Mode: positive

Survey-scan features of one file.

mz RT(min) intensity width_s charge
157.019 1.64 1.7e1 4 -
170.085 1.65 1.2e1 5 -
127.042 1.65 1.2e1 9 -
113.964 1.66 2.5e1 7 -
229.164 1.67 2.0e1 4 -
228.969 1.67 1.6e1 2 -
643.176 1.70 1.1e1 3 -
229.986 1.70 1.1e1 4 -
102.092 1.73 1.7e1 8 -
128.955 1.73 2.0e1 6 -
136.074 1.73 1.7e1 8 -
104.108 1.74 1.7e1 7 -
396.047 1.75 1.0e1 5 -
158.966 1.76 3.1e1 9 -
348.078 1.76 1.9e1 3 -
143.959 1.76 1.5e1 5 -
130.968 1.77 1.6e1 14 -
128.951 1.79 1.6e1 5 -
202.962 1.79 9.2e0 3 -
645.182 1.80 4.3e1 2 -
538.138 1.80 2.9e1 3 -
313.577 1.80 1.5e1 3 -
308.100 1.81 1.6e1 4 -
556.140 1.81 1.3e1 2 -
278.577 1.81 1.3e1 4 -
330.064 1.82 3.1e1 4 -
115.034 1.84 1.1e1 4 -
148.051 1.84 1.3e1 4 -
290.983 1.85 3.5e1 3 -
524.203 1.85 2.6e1 5 -
232.005 1.85 1.4e1 5 -
217.955 1.85 1.2e1 4 -
147.050 1.86 5.6e1 5 -
123.046 1.86 4.4e1 5 -
119.052 1.86 2.6e1 7 -
219.139 1.87 4.6e1 3 -
298.575 1.87 2.2e1 4 -
290.989 1.88 3.1e1 2 -
189.961 1.88 2.9e1 5 -
137.084 1.88 1.6e1 5 -
269.163 1.89 5.7e1 4 -
485.119 1.89 1.9e1 4 -
346.059 1.89 4.5e1 5 -
279.105 1.89 1.6e1 3 -
188.059 1.89 1.4e1 4 -
189.004 1.90 1.3e1 5 -
259.041 1.90 1.1e1 2 -
169.014 1.91 3.3e1 5 -
142.052 1.91 2.1e1 5 -
170.048 1.92 5.9e1 5 -
133.108 1.94 2.5e1 4 -
128.954 1.94 2.0e1 6 -
261.169 1.95 1.1e1 4 -
462.257 1.95 2.3e1 3 -
241.157 1.96 4.9e1 5 -
241.162 1.97 5.6e1 4 -
219.140 1.97 3.0e1 4 -
247.136 1.98 2.3e1 4 -
702.138 2.00 2.4e1 3 -
186.962 2.00 1.6e1 3 -
114.975 2.00 1.1e1 4 -
116.072 2.02 4.4e1 6 -
102.091 2.03 1.7e1 12 -
155.002 2.04 1.4e1 3 -
288.204 2.06 2.4e1 4 -
435.217 2.06 1.1e1 3 -
102.093 2.07 2.0e1 10 -
148.064 2.07 1.2e1 7 -
130.970 2.08 2.4e1 16 -
186.963 2.09 1.9e1 5 -
201.126 2.11 1.3e1 4 -
318.168 2.11 1.2e1 3 -
307.089 2.16 1.5e1 4 -
128.956 2.17 2.4e1 13 -
143.037 2.17 2.0e1 3 -
568.152 2.20 3.4e1 5 -
130.966 2.20 2.6e1 5 -
268.115 2.21 1.2e1 3 -
152.071 2.22 1.1e1 3 -
186.964 2.24 1.8e1 5 -
201.128 2.25 1.0e1 2 -
177.106 2.26 6.0e1 4 -
193.099 2.26 1.5e1 3 -
191.087 2.27 2.4e1 4 -
323.078 2.27 1.2e1 5 -
209.051 2.28 1.9e1 4 -
166.092 2.28 9.3e0 5 -
346.201 2.33 1.4e1 4 -
215.140 2.33 1.6e1 4 -
154.999 2.34 2.4e1 3 -
128.954 2.34 2.3e1 13 -
297.120 2.35 1.3e1 4 -
217.161 2.38 6.1e1 3 -
186.963 2.38 1.5e1 4 -
162.026 2.38 1.5e1 6 -
459.224 2.40 1.1e1 3 -
115.966 2.40 1.0e1 9 -
166.088 2.41 1.6e1 6 -
535.137 2.41 1.3e1 2 -
179.053 2.42 2.9e1 7 -
121.087 2.42 2.3e1 4 -
158.011 2.42 1.4e1 4 -
169.046 2.43 1.6e1 4 -
102.094 2.48 2.3e1 23 -
158.964 2.49 5.6e1 40 -
286.185 2.49 2.9e1 4 -
128.957 2.49 2.9e1 10 -
116.075 2.49 2.5e1 3 -
114.974 2.51 1.2e1 7 -
131.053 2.55 5.4e1 3 -
452.179 2.55 4.6e1 5 -
338.106 2.55 4.3e1 3 1
149.061 2.55 3.9e1 3 -
107.051 2.55 2.2e1 4 -
398.148 2.58 1.9e1 3 -
186.961 2.59 2.1e1 9 -
143.963 2.59 9.3e0 3 -
179.047 2.59 9.1e0 6 -
113.968 2.60 5.8e1 5 -
745.381 2.60 3.2e1 7 -
115.967 2.60 1.2e1 3 -
452.173 2.60 3.1e1 3 -
206.050 2.60 2.1e1 4 -
158.007 2.63 1.8e1 25 -
390.198 2.63 1.8e1 4 -
249.127 2.64 1.9e1 4 -
117.106 2.64 1.6e1 4 -
203.143 2.65 5.8e1 4 -
370.007 2.65 5.7e1 4 -
261.049 2.65 4.0e1 4 -
483.203 2.65 2.5e1 4 -
195.125 2.66 4.2e1 4 -
132.101 2.66 1.0e1 7 -
355.097 2.67 1.0e1 3 -
242.106 2.69 2.3e1 4 -
166.092 2.69 1.1e1 4 -
221.127 2.70 6.0e1 4 -
422.169 2.71 5.8e1 7 -
405.159 2.71 3.6e1 4 -
202.113 2.71 3.4e1 3 -
304.192 2.71 1.8e1 4 -
423.160 2.71 1.6e1 4 -
290.181 2.72 2.6e1 3 -
279.141 2.74 5.6e1 3 -
130.967 2.74 2.3e1 3 -
516.241 2.74 1.6e1 4 -
111.023 2.74 1.6e1 14 -
251.074 2.75 1.7e1 5 -
319.145 2.75 1.2e1 3 -
260.163 2.77 3.4e1 4 -
316.177 2.77 1.0e1 4 -
274.182 2.77 2.8e1 4 -
231.975 2.78 9.1e0 5 -
102.092 2.80 1.7e1 6 -
332.184 2.81 1.2e1 3 -
128.958 2.82 2.6e1 11 -
248.156 2.83 3.8e1 3 -
102.096 2.83 1.8e1 2 -
159.034 2.84 2.7e1 6 -
155.007 2.84 2.4e1 14 -
220.050 2.84 1.2e1 4 -
189.131 2.86 4.1e1 3 -
231.971 2.86 1.6e1 4 -
112.024 2.88 9.1e0 4 -
102.093 2.89 2.2e1 5 -
213.161 2.89 1.1e1 5 -
229.157 2.92 2.6e1 4 -
135.107 2.93 2.9e1 3 -
186.960 2.93 2.0e1 3 -
466.083 2.95 3.3e1 2 -
332.224 2.95 2.5e1 3 -
458.273 2.99 1.4e1 3 -
130.973 3.00 2.9e1 10 -
155.006 3.00 2.4e1 8 -
111.020 3.02 2.4e1 7 -
128.955 3.03 3.2e1 11 -
115.968 3.07 1.2e1 6 -
158.002 3.09 1.6e1 7 -
128.954 3.12 2.9e1 16 -
111.022 3.13 2.1e1 9 -
185.990 3.15 1.4e1 3 -
130.968 3.15 2.0e1 3 -
102.095 3.15 1.6e1 6 -
115.966 3.16 1.0e1 5 -
223.107 3.18 3.5e1 3 -
146.063 3.18 2.5e1 3 -
186.960 3.19 2.3e1 10 -
158.006 3.19 1.7e1 23 -
113.061 3.21 2.2e1 2 -
406.143 3.22 5.6e1 3 -
304.189 3.22 1.7e1 2 -
599.168 3.24 2.1e1 2 -
743.228 3.24 2.0e1 7 -
155.000 3.25 2.5e1 4 -
113.967 3.26 6.0e1 81 -
114.975 3.28 1.2e1 4 -
302.215 3.30 1.2e1 3 -
277.123 3.31 3.6e1 3 -
169.056 3.32 1.1e1 4 -
213.078 3.32 1.1e1 3 -
507.247 3.34 1.1e1 3 -
102.095 3.37 1.9e1 4 -
730.170 3.37 1.2e1 5 -
110.021 3.37 1.0e1 5 -
114.094 3.37 1.9e1 3 -
190.054 3.38 2.5e1 3 -
524.751 3.38 2.0e1 4 -
552.266 3.39 1.6e1 5 -
599.168 3.40 4.9e1 5 -
743.196 3.40 1.3e1 5 -
116.072 3.41 1.2e1 3 -
339.103 3.42 1.2e1 5 -
186.964 3.43 2.2e1 14 -
111.021 3.44 2.3e1 5 -
787.239 3.46 4.9e1 4 -
693.083 3.46 3.3e1 3 -
142.969 3.46 1.1e1 2 -
130.970 3.47 3.0e1 25 -
128.955 3.47 3.0e1 16 -
100.511 3.48 1.1e1 8 -
389.232 3.48 1.1e1 3 -
102.093 3.49 1.9e1 7 -
391.216 3.49 1.1e1 4 -
612.162 3.50 2.8e1 3 -
259.115 3.50 2.7e1 6 -
112.018 3.50 1.0e1 17 -
391.208 3.51 9.8e0 4 -
186.960 3.53 2.3e1 6 -
703.220 3.54 4.3e1 2 -
117.092 3.55 5.4e1 3 -
127.080 3.55 5.3e1 3 -
185.984 3.55 1.0e1 8 -
130.968 3.56 2.9e1 5 -
724.057 3.59 2.1e1 3 -
318.039 3.59 1.7e1 4 -
597.151 3.60 4.4e1 4 -
635.080 3.60 3.4e1 3 -
111.984 3.60 9.1e0 4 -
603.145 3.61 4.9e1 3 -
680.082 3.61 3.5e1 3 -
130.161 3.63 3.5e1 3 -
727.212 3.64 2.9e1 8 -
102.092 3.65 2.2e1 5 -
444.225 3.66 3.2e1 2 -
295.178 3.66 2.6e1 4 -
110.021 3.66 1.1e1 8 -
480.095 3.67 1.4e1 3 -
130.006 3.67 1.1e1 2 -
212.172 3.68 4.7e1 5 -
128.952 3.69 3.1e1 3 -
155.007 3.70 2.2e1 11 -
186.964 3.70 2.0e1 7 -
112.019 3.70 1.0e1 6 -
158.966 3.71 5.4e1 11 -
185.992 3.71 1.0e1 6 -
102.096 3.73 1.8e1 4 -
182.978 3.74 1.0e1 5 -
667.849 3.75 2.4e1 4 -
743.217 3.75 2.0e1 6 -
201.012 3.75 1.1e1 9 -
128.955 3.76 3.3e1 4 -
130.969 3.76 3.0e1 10 -
111.023 3.77 2.3e1 17 -
130.006 3.77 1.0e1 4 -
683.083 3.78 2.4e1 5 -
102.093 3.78 1.5e1 5 -
680.080 3.79 6.0e1 6 -
1216.234 3.79 5.8e1 7 -
634.065 3.79 5.5e1 3 -
1795.371 3.79 4.1e1 3 -
598.164 3.79 2.4e1 4 -
338.551 3.80 3.3e1 6 -
724.074 3.80 2.4e1 4 -
580.408 3.80 2.3e1 4 -
615.153 3.80 2.1e1 4 -
603.135 3.81 6.3e1 7 -
582.895 3.81 6.0e1 5 -
1217.219 3.81 3.9e1 6 -
585.004 3.81 3.5e1 6 -
607.106 3.81 1.8e1 4 -
681.077 3.81 5.5e1 4 -
338.050 3.81 1.1e1 4 -
925.128 3.82 1.3e1 4 -
155.002 3.83 1.5e1 4 -
409.196 3.84 3.2e1 3 -
587.602 3.84 1.0e1 4 -
317.535 3.84 9.1e0 4 -
614.153 3.85 6.0e1 8 -
609.116 3.85 4.4e1 4 -
599.110 3.85 1.5e1 6 -
636.082 3.86 1.8e1 7 -
986.317 3.86 1.7e1 4 -
461.111 3.86 1.4e1 2 -
207.143 3.86 4.8e1 3 -
302.212 3.86 2.7e1 4 -
1780.378 3.86 1.4e1 3 -
422.166 3.87 6.2e1 4 -
1198.216 3.87 3.7e1 3 -
587.141 3.87 3.1e1 4 -
123.120 3.87 1.9e1 2 -
619.085 3.89 3.7e1 2 -
263.147 3.89 1.5e1 7 -
158.008 3.89 1.1e1 3 -
227.165 3.91 2.2e1 4 -
102.094 3.91 2.1e1 6 -
128.960 3.91 1.9e1 5 -
1175.307 3.91 1.9e1 2 -
177.057 3.91 1.8e1 4 -
663.089 3.91 1.5e1 3 -
649.133 3.92 2.3e1 4 -
1222.332 3.92 6.1e1 2 -
649.113 3.92 2.5e1 4 -
645.176 3.92 1.6e1 3 -
660.146 3.92 1.1e1 3 -
633.151 3.93 4.7e1 4 -
1276.230 3.93 3.0e1 3 -
110.023 3.93 1.4e1 3 -
179.072 3.95 1.7e1 2 -
640.281 3.96 5.0e1 3 -
155.004 3.96 3.0e1 5 -
158.966 3.97 5.6e1 7 -
113.967 3.97 4.5e1 4 -
112.019 3.98 1.5e1 6 -
579.132 3.99 1.0e1 3 -
355.069 4.00 4.1e1 4 -
128.954 4.00 2.6e1 7 -
115.965 4.00 1.5e1 6 -
610.283 4.01 5.7e1 4 -
338.070 4.01 5.3e1 4 -
207.144 4.01 3.6e1 3 -
227.095 4.01 1.1e1 3 -
201.005 4.02 1.3e1 4 -
110.020 4.02 1.3e1 5 -
272.122 4.03 3.7e1 4 -
209.161 4.03 3.7e1 4 -
587.146 4.05 5.5e1 4 -
665.082 4.05 5.5e1 3 -
664.090 4.05 5.0e1 4 -
1131.316 4.06 6.2e1 2 -
1747.387 4.06 4.1e1 3 -
959.131 4.06 2.5e1 4 -
304.174 4.08 2.8e1 3 -
925.217 4.08 2.4e1 2 -
677.135 4.08 6.3e1 2 -
613.167 4.08 1.9e1 2 -
529.133 4.08 1.1e1 4 -
1632.277 4.09 1.2e1 4 -
322.183 4.10 5.6e1 3 -
580.147 4.10 1.1e1 4 -
481.106 4.11 3.7e1 3 -
610.266 4.12 5.5e1 3 -
151.042 4.12 4.9e1 3 -
1151.295 4.14 1.8e1 5 -
619.075 4.15 5.2e1 5 -
603.116 4.15 2.4e1 4 -
667.093 4.15 1.6e1 4 -
529.138 4.15 1.1e1 3 -
567.826 4.16 4.8e1 2 -
1693.483 4.16 4.6e1 2 1
584.129 4.16 2.9e1 4 -
1167.257 4.16 1.2e1 3 -
587.138 4.17 5.6e1 3 -
664.073 4.17 4.4e1 6 -
551.143 4.18 3.8e1 3 -
612.169 4.19 2.2e1 3 -
409.216 4.19 1.5e1 3 -
159.969 4.19 9.1e0 7 -
159.105 4.19 4.9e1 2 -
113.965 4.19 4.2e1 4 -
1212.262 4.19 9.1e0 4 -
130.970 4.20 2.9e1 16 -
111.021 4.21 2.8e1 7 -
581.167 4.21 2.7e1 5 -
648.089 4.21 2.1e1 4 -
655.193 4.22 4.4e1 3 -
155.004 4.22 1.9e1 7 -
611.164 4.23 5.5e1 3 -
610.280 4.23 3.9e1 5 -
801.243 4.24 2.7e1 2 -
656.184 4.24 1.6e1 3 -
201.012 4.24 1.3e1 7 -
110.022 4.26 1.0e1 5 -
602.408 4.27 1.0e1 3 -
1837.403 4.28 5.9e1 3 -
1783.496 4.28 5.7e1 2 -
1245.267 4.28 5.5e1 3 -
1213.300 4.28 3.4e1 3 -
690.109 4.28 1.9e1 4 -
619.130 4.29 2.7e1 5 -
529.056 4.30 4.9e1 5 -
518.225 4.30 3.9e1 3 -
374.237 4.30 1.6e1 3 -
435.228 4.30 1.1e1 3 -
325.050 4.30 2.6e1 4 2
622.127 4.30 1.8e1 4 -
279.178 4.31 5.5e1 3 -
694.094 4.31 2.3e1 2 -
102.016 4.32 1.3e1 3 -
695.115 4.32 1.2e1 5 -
666.214 4.33 4.6e1 3 -
